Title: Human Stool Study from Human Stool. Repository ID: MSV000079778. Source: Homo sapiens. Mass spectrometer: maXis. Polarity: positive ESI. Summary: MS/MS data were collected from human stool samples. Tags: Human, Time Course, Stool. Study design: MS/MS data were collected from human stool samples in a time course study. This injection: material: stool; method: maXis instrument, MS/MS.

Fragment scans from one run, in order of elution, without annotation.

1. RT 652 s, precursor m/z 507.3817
w [below 10%]:
98.977 156.115
m [10-30%]:
133.085 151.075 211.138 321.275 338.205 356.210 358.761 359.263 377.230 378.229
s [30-70%]:
189.119 337.198 358.257 373.221
vs [above 70% of base peak]:
198.124 355.211

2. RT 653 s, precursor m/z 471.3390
w [below 10%]:
95.082 98.985 107.086 110.056 121.101 131.924 136.063 155.008 169.072 173.060 183.093 193.155 196.078 205.248 322.279 453.249
m [10-30%]:
321.271
vs [above 70% of base peak]:
471.337

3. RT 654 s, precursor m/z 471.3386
w [below 10%]:
98.986 121.068 151.070 159.117 166.087 172.101 173.026 199.056 216.180 277.115 319.260 358.258 388.225 456.318 469.787
m [10-30%]:
155.008 321.268
vs [above 70% of base peak]:
471.340

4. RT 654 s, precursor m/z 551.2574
w [below 10%]:
423.249 424.258 435.203 436.220 449.222 451.247 452.245 464.216 495.270 496.270 508.241 522.245 525.271 536.237 537.240
m [10-30%]:
524.267
s [30-70%]:
523.263
vs [above 70% of base peak]:
551.259

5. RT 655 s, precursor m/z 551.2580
w [below 10%]:
321.236 377.239 423.253 436.215 449.225 450.235 451.245 452.247 463.202 495.269 496.268 508.237 525.269 536.233 537.237
m [10-30%]:
524.268
s [30-70%]:
523.262
vs [above 70% of base peak]:
551.258

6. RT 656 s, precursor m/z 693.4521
m [10-30%]:
189.120 322.238 357.173 358.764 392.246 395.253
s [30-70%]:
198.125 321.235 370.177 372.193 373.186 391.244 393.203 395.201
vs [above 70% of base peak]:
353.175 358.256 371.183 388.190

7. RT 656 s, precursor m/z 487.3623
m [10-30%]:
98.976 109.095 123.116 155.004 219.171 225.045 281.242 321.204 321.271 338.204 373.223 374.225 437.323 484.343 485.353
s [30-70%]:
356.218
vs [above 70% of base peak]:
337.202 355.212

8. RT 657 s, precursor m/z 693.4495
m [10-30%]:
273.076 297.093 354.168 372.185 375.178
s [30-70%]:
299.255 321.235 322.236 353.169 358.256 373.182 374.183 388.187 389.188 391.239 393.259 395.201
vs [above 70% of base peak]:
371.184

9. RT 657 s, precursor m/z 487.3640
m [10-30%]:
123.115 133.102 155.108 193.194 311.241 321.277 322.270 338.203 339.206 359.205 374.221 378.243 484.344
s [30-70%]:
356.216 373.220 485.353
vs [above 70% of base peak]:
337.200 355.208

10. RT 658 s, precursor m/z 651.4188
m [10-30%]:
215.053 271.079 282.085 321.234 334.150 350.153 351.151 355.171 369.182 370.184 373.184 374.183 375.181 651.428
s [30-70%]:
352.168 353.173 372.182
vs [above 70% of base peak]:
371.184

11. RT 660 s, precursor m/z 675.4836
w [below 10%]:
198.124 335.253 337.200 343.216 344.225 358.761 373.225 374.230 376.247 376.314
m [10-30%]:
322.237 355.212 358.257 361.265 375.247 378.263
s [30-70%]:
377.263
vs [above 70% of base peak]:
321.236

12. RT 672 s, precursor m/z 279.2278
w [below 10%]:
115.011 133.099 145.020 146.185 161.043 173.130
m [10-30%]:
95.087 109.099 119.090 121.025 121.105 123.114 131.083 135.114 147.109 150.023 161.132
vs [above 70% of base peak]:
149.022

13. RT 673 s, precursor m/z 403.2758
w [below 10%]:
121.063 123.078 134.959 137.109 153.070 178.090 180.993 192.111 201.227 205.119 206.130 303.180 386.280 387.284
m [10-30%]:
152.074 191.104 403.274
vs [above 70% of base peak]:
151.074

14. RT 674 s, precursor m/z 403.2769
w [below 10%]:
124.074 137.095 141.047 152.080 161.089 161.127 175.112 177.090 178.089 285.170 286.176 303.183 369.275 386.303 387.272
m [10-30%]:
191.106 403.276
vs [above 70% of base peak]:
151.074

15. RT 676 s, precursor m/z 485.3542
w [below 10%]:
123.082 134.070 153.200 155.014 158.108 159.124 187.037 293.117 319.249 321.269 336.284 338.338 371.222 372.326 483.324
m [10-30%]:
160.070 337.174
vs [above 70% of base peak]:
485.355

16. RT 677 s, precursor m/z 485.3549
w [below 10%]:
95.084 155.008 160.082 173.031 194.110 216.052 272.912 313.271 343.235 373.224 382.280 394.075 483.300 483.338
m [10-30%]:
171.117 253.119 321.270
vs [above 70% of base peak]:
485.354

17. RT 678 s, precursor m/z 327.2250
w [below 10%]:
109.116 136.999 139.118 151.102 156.040 163.146 204.185 229.111 289.242 317.228
m [10-30%]:
91.060 130.999 135.117 149.132 267.159 325.195 325.282
vs [above 70% of base peak]:
327.225

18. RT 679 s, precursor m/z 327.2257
m [10-30%]:
93.066 97.104 107.048 142.982 146.074 156.979 164.148 169.098 175.146 202.880 219.210 230.862 233.160 273.132 285.271 289.294 303.191
vs [above 70% of base peak]:
327.225

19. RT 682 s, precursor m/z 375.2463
m [10-30%]:
99.046 109.099 109.114 110.062 113.058 167.038 183.007 201.120 213.131 224.012 230.020 271.158 303.201 305.220 330.235 355.224
s [30-70%]:
293.241
vs [above 70% of base peak]:
375.248

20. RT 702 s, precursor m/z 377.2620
m [10-30%]:
93.067 114.063 117.068 119.086 121.066 121.100 131.086 133.099 143.084 145.095 153.086 171.114 185.127 187.145 219.207 301.249
s [30-70%]:
95.049
vs [above 70% of base peak]:
113.058

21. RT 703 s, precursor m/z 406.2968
m [10-30%]:
95.048 102.929 113.004 165.023 176.983 185.027 187.031 198.986 205.001 207.047 216.014 238.078 250.936 253.129 273.047 283.244 290.262
vs [above 70% of base peak]:
406.297

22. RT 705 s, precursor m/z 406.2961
m [10-30%]:
106.073 116.105 122.112 151.070 151.992 154.026 163.985 168.006 185.991 195.119 229.065 245.017 257.719 261.171 281.170 339.219 359.739
vs [above 70% of base peak]:
406.294

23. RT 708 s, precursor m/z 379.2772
m [10-30%]:
107.047 107.084 109.101 117.067 121.101 129.066 131.084 133.101 135.114 149.131 159.002 159.114 161.131 170.991 184.981 219.207
s [30-70%]:
95.049
vs [above 70% of base peak]:
113.059

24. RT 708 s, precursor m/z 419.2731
m [10-30%]:
105.072 118.908 137.096 156.978 157.110 165.043 166.095 180.066 185.010 191.109 191.171 241.118 299.192 307.187 337.199 357.254 419.274
vs [above 70% of base peak]:
165.088

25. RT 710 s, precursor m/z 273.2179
m [10-30%]:
95.086 105.069 111.080 135.114 145.098 147.111 159.117 161.098 162.101 175.110 188.122 189.128 189.161 203.141 208.829 244.174
s [30-70%]:
133.101
vs [above 70% of base peak]:
273.218

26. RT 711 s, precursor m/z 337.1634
m [10-30%]:
156.978 157.015 167.003 179.034
s [30-70%]:
131.001 140.985 142.997 152.995 169.013 170.997 174.987 185.009 198.998 199.022 211.026 223.019 225.041
vs [above 70% of base peak]:
189.003

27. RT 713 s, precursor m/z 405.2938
w [below 10%]:
147.131 151.860 174.037 190.773 194.772 209.143 222.118 264.125 278.069 283.137 297.932 320.195 337.197 345.270 354.720 357.345
m [10-30%]:
403.278
vs [above 70% of base peak]:
405.291

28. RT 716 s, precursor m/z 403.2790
w [below 10%]:
93.080 95.086 134.061 149.021 151.113 163.163 187.063 191.026 228.068 237.077 246.978 307.313 314.103 319.189 341.150 343.260 401.264
vs [above 70% of base peak]:
403.277

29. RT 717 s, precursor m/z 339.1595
s [30-70%]:
132.996 140.984 142.997 144.992 154.994 165.017 167.030 172.990 176.987 182.994 185.009 189.004 337.270
vs [above 70% of base peak]:
170.995 174.989 184.985 191.000 199.004

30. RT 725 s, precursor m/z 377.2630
w [below 10%]:
139.005 155.005 179.012 199.003
m [10-30%]:
113.059 125.021 150.982 152.996 170.995 174.987 179.038 185.010 211.074 247.245 295.259 334.166 337.159
vs [above 70% of base peak]:
377.262

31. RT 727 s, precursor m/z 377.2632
w [below 10%]:
142.999
m [10-30%]:
113.059 174.987 181.049 184.989 185.009 189.005 195.064 199.005 199.022 205.009 225.040 229.034 247.237 295.260 337.159
s [30-70%]:
170.994
vs [above 70% of base peak]:
377.262

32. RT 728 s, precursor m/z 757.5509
w [below 10%]:
125.021 295.259 379.271 405.287
m [10-30%]:
378.266 404.281
vs [above 70% of base peak]:
377.263 403.278

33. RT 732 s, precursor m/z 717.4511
m [10-30%]:
156.991 172.969 181.048 183.035 197.047 209.046 265.075 269.028 271.026 325.089 337.265 377.193 404.284 405.288 438.213 439.212
s [30-70%]:
437.215
vs [above 70% of base peak]:
403.278

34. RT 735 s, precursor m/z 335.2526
m [10-30%]:
135.980 142.133 149.019 153.019 156.979 167.029 169.003 170.997 171.997 184.978 185.010 199.018 213.039 277.247
s [30-70%]:
131.000 174.987 211.024
vs [above 70% of base peak]:
335.251

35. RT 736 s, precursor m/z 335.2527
m [10-30%]:
77.018 130.999 136.001 140.997 143.000 150.029 150.978 152.986 165.000 165.021 170.992 185.009 210.078 229.201 239.064 277.252 315.203
vs [above 70% of base peak]:
335.250

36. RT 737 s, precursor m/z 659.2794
w [below 10%]:
151.080 172.115 199.149 218.111 240.098 345.268 377.249 505.119 512.985 582.238 583.258 639.324
m [10-30%]:
301.135 335.248 350.264 381.294 381.332
vs [above 70% of base peak]:
659.279

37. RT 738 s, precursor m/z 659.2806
w [below 10%]:
166.926 176.965 193.014 199.023 214.119 270.253 286.266 296.089 302.823 323.286 335.255 345.159 381.284 385.231 657.467
m [10-30%]:
301.137 309.255
vs [above 70% of base peak]:
659.283

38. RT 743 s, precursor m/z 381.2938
m [10-30%]:
94.076 103.053 105.072 114.064 141.068 155.016 183.177 190.996 201.042 205.018 210.839 313.199 313.269 320.235 321.320 379.281
s [30-70%]:
113.059
vs [above 70% of base peak]:
381.295

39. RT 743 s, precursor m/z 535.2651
w [below 10%]:
258.911 268.938 270.946 284.973 301.977 311.214 312.155 339.007 395.079 413.085 463.280 464.284 476.254 492.243 507.272 515.242 533.375
vs [above 70% of base peak]:
535.266

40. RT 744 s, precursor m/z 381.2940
m [10-30%]:
95.085 109.064 121.099 135.119 140.015 144.991 156.088 169.031 178.019 183.046 192.008 202.039 223.080 233.057 336.135 379.267
s [30-70%]:
113.058
vs [above 70% of base peak]:
381.294

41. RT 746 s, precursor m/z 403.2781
w [below 10%]:
105.070 111.116 113.055 130.954 133.098 149.057 192.106 227.037
m [10-30%]:
109.065 125.021 138.062 151.074 163.074 166.090 191.107
s [30-70%]:
177.091
vs [above 70% of base peak]:
137.059 403.277

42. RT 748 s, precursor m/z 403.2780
w [below 10%]:
85.018 110.071 120.082 135.079 140.015 151.074 163.075 170.999 171.118 178.093 273.138 386.329 401.291
m [10-30%]:
138.064 177.090 191.104
s [30-70%]:
403.279
vs [above 70% of base peak]:
137.059

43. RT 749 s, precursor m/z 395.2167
m [10-30%]:
141.018 142.997 172.989 187.024 191.002 331.174
s [30-70%]:
145.014 170.994 173.010 181.050 184.984 185.007 189.004 198.999 199.025 313.164
vs [above 70% of base peak]:
158.994 174.989

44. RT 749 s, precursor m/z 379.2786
w [below 10%]:
124.141 145.125 176.007 298.131 345.833
m [10-30%]:
131.003 139.006 151.002 153.025 167.011 169.011 171.032 174.987 221.189 303.274 331.206 369.979
vs [above 70% of base peak]:
379.278

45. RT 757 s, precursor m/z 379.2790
m [10-30%]:
165.020
s [30-70%]:
142.999 153.019 156.980 167.033 172.991 181.049 184.984 189.004 191.001 198.999 199.024 203.018 213.040 379.277
vs [above 70% of base peak]:
170.994 174.988 185.009

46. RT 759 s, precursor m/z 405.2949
w [below 10%]:
125.022 137.055 146.053 149.098 161.131 163.074 177.034 177.786 196.037 321.212 340.215 343.298 347.158 358.117 361.322 403.281
m [10-30%]:
360.323
vs [above 70% of base peak]:
405.295

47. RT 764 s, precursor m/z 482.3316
m [10-30%]:
197.046 268.940 274.976 278.963 296.977 308.963 320.261 324.997 334.984 365.034
s [30-70%]:
252.921 270.948 290.976 298.983 318.979 319.259 327.001
vs [above 70% of base peak]:
482.335

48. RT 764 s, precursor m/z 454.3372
w [below 10%]:
128.106 135.117 152.079 155.109 173.054 187.156 190.006 191.054 201.982 213.090 214.098 256.946 258.288 331.162 436.303
m [10-30%]:
172.047 305.278
vs [above 70% of base peak]:
454.338

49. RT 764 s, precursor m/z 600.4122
m [10-30%]:
163.132
s [30-70%]:
143.082 145.104 151.074 158.121 165.090 169.106 171.113 175.146 177.128 203.140 207.133 325.215 352.240 427.278 440.292
vs [above 70% of base peak]:
221.151 340.233

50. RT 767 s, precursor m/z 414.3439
w [below 10%]:
123.080 137.060 151.108 161.126 163.108 165.093 177.091 181.047 189.005 192.109 205.121 215.171 255.208 273.221 395.332
m [10-30%]:
152.078 191.105
vs [above 70% of base peak]:
151.074

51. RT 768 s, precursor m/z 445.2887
w [below 10%]:
95.090 121.102 123.082 137.100 149.095 149.129 161.130 165.090 245.933 325.023 380.809 385.002 386.268 404.278 443.335 443.394
m [10-30%]:
385.264
vs [above 70% of base peak]:
445.286

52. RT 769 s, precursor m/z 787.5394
w [below 10%]:
238.106
m [10-30%]:
185.003 196.062 212.039 342.738 361.239 395.257 406.332 428.696 436.124 442.264 486.255 487.250 563.270 785.504
s [30-70%]:
184.072 405.289
vs [above 70% of base peak]:
787.538

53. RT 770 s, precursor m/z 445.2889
m [10-30%]:
124.091 147.042 159.005 160.079 161.132 187.134 189.144 197.046 201.130 262.120 285.244 303.265 329.265 427.146 443.346
s [30-70%]:
165.090 385.270
vs [above 70% of base peak]:
445.287

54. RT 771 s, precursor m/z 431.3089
w [below 10%]:
135.078 137.055 137.131 152.052 164.080 178.090 189.092 205.115 415.349 429.363 431.304
m [10-30%]:
149.092 150.065 152.075 177.091 414.341
s [30-70%]:
191.103
vs [above 70% of base peak]:
151.074

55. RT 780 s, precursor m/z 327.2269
m [10-30%]:
162.972 175.116 184.088 215.887 220.877 229.743 230.872 233.893 235.892 240.870 243.884 245.877 251.910 261.898 263.881 325.180 325.213
vs [above 70% of base peak]:
327.223

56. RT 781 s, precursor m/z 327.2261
w [below 10%]:
115.965 137.128 149.131 153.017 190.999 228.899 238.879 240.868 244.887 245.874 251.904 253.908 317.159
m [10-30%]:
215.884 230.857 233.897 243.882
vs [above 70% of base peak]:
327.224

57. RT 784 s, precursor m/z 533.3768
w [below 10%]:
130.997 149.091 151.075 201.016 221.048 265.277 266.952 268.036 274.936 332.954 399.361 407.390 413.105 429.104
m [10-30%]:
531.403 533.376
s [30-70%]:
408.312
vs [above 70% of base peak]:
407.308

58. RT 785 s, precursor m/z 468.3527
w [below 10%]:
136.124 150.104 166.092 181.050 184.968 197.087 223.079 238.051 307.049 349.944 421.280 450.242 465.357
m [10-30%]:
172.992 186.063 305.277 466.532
vs [above 70% of base peak]:
468.350

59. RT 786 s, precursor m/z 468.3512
w [below 10%]:
149.980 167.073
m [10-30%]:
135.110 148.073 159.996 167.146 180.804 274.205 295.324 300.139 305.275 306.291 341.213 378.222 465.330 466.521
s [30-70%]:
186.062
vs [above 70% of base peak]:
468.351

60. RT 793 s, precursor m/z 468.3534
w [below 10%]:
127.993 158.973 160.071 161.059 168.990 187.072 247.072 306.288 345.183 345.234 357.196 381.224 413.281 465.369 466.306
m [10-30%]:
186.063 305.275
vs [above 70% of base peak]:
468.352

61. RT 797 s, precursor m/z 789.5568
w [below 10%]:
148.002 182.049 184.077 277.222 356.182 357.295 358.282 359.285 370.304 397.282 415.275 416.280 433.288 486.273 488.163 528.545 675.284
vs [above 70% of base peak]:
789.559

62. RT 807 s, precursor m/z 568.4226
s [30-70%]:
105.071 131.085 133.100 143.085 157.099 173.132 175.148 185.131 187.148 197.130 201.159 209.132 223.145 338.256 568.428
vs [above 70% of base peak]:
145.100 159.115 171.115

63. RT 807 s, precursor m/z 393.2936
w [below 10%]:
101.017 121.028 140.998 153.019 155.010 170.997 174.989 185.007 187.004 193.048 199.018 215.020 271.068 331.187 391.280
m [10-30%]:
150.026 393.292
vs [above 70% of base peak]:
149.023

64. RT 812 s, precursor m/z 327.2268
m [10-30%]:
149.023 171.113 179.140 212.883 215.891 230.864 233.896 238.875 240.875 241.159 248.957 249.170 256.258 256.879 261.892 325.213 325.332
vs [above 70% of base peak]:
327.226

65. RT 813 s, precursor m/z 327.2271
m [10-30%]:
95.091 109.102 117.961 124.089 157.098 192.875 207.121 215.891 233.905 243.889 245.878 251.917 261.884 271.151 273.212 285.301 325.211
vs [above 70% of base peak]:
327.227

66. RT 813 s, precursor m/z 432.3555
w [below 10%]:
125.060 135.080 145.103 150.067 163.109 165.089 177.088 190.092 205.122 219.134
m [10-30%]:
152.082 164.081 189.089 192.108 203.106 295.291
s [30-70%]:
151.074
vs [above 70% of base peak]:
191.106

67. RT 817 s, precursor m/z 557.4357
w [below 10%]:
95.086 161.130 181.063 188.084 253.030 260.985 266.989 275.037 276.031 292.043 349.164 424.284 497.266 515.267 555.115 555.388 555.444
vs [above 70% of base peak]:
557.433

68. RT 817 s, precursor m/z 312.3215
w [below 10%]:
98.985 116.968 121.069
m [10-30%]:
95.089 114.093 125.098 135.046 135.966 150.058 158.156 185.902 199.107 210.156 237.120 237.152 291.096 310.309
vs [above 70% of base peak]:
312.323

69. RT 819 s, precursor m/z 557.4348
w [below 10%]:
97.078 119.095 135.117 151.073 165.088 184.898 213.057 276.039 298.303 308.165 309.107 357.155 372.082 378.660 393.016 413.259 466.319
vs [above 70% of base peak]:
557.433

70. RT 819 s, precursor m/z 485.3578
w [below 10%]:
123.116 151.076 155.141 170.100 200.195 237.126 243.114 255.917 348.225 470.354
m [10-30%]:
126.098 159.085 227.031 321.239 345.209 446.307
s [30-70%]:
483.349
vs [above 70% of base peak]:
485.354

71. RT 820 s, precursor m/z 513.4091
w [below 10%]:
175.084 187.159 191.112 260.273 265.248 271.278 299.854 312.233 328.037 363.809 370.979 373.161 422.461 437.172 438.366 511.364 511.494
vs [above 70% of base peak]:
513.407

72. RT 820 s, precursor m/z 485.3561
w [below 10%]:
137.028 138.066 147.079 155.149 179.069 191.068 203.142 215.064 329.165 360.171 413.346 414.669 423.344
m [10-30%]:
137.058 139.184 255.250 483.348
vs [above 70% of base peak]:
485.355

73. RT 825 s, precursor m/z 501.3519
w [below 10%]:
98.924 109.027 117.070 151.149 208.205 327.177 351.278 367.789 375.335 375.703 376.280 405.968 442.809 499.358
m [10-30%]:
161.078 375.284 501.352
vs [above 70% of base peak]:
160.075

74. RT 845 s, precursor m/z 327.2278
w [below 10%]:
117.960 150.156 161.049 161.134 174.870 194.868 215.892 217.197 217.886 219.888 235.896 238.880 251.911 261.894 265.223
m [10-30%]:
233.898 325.211
vs [above 70% of base peak]:
327.227
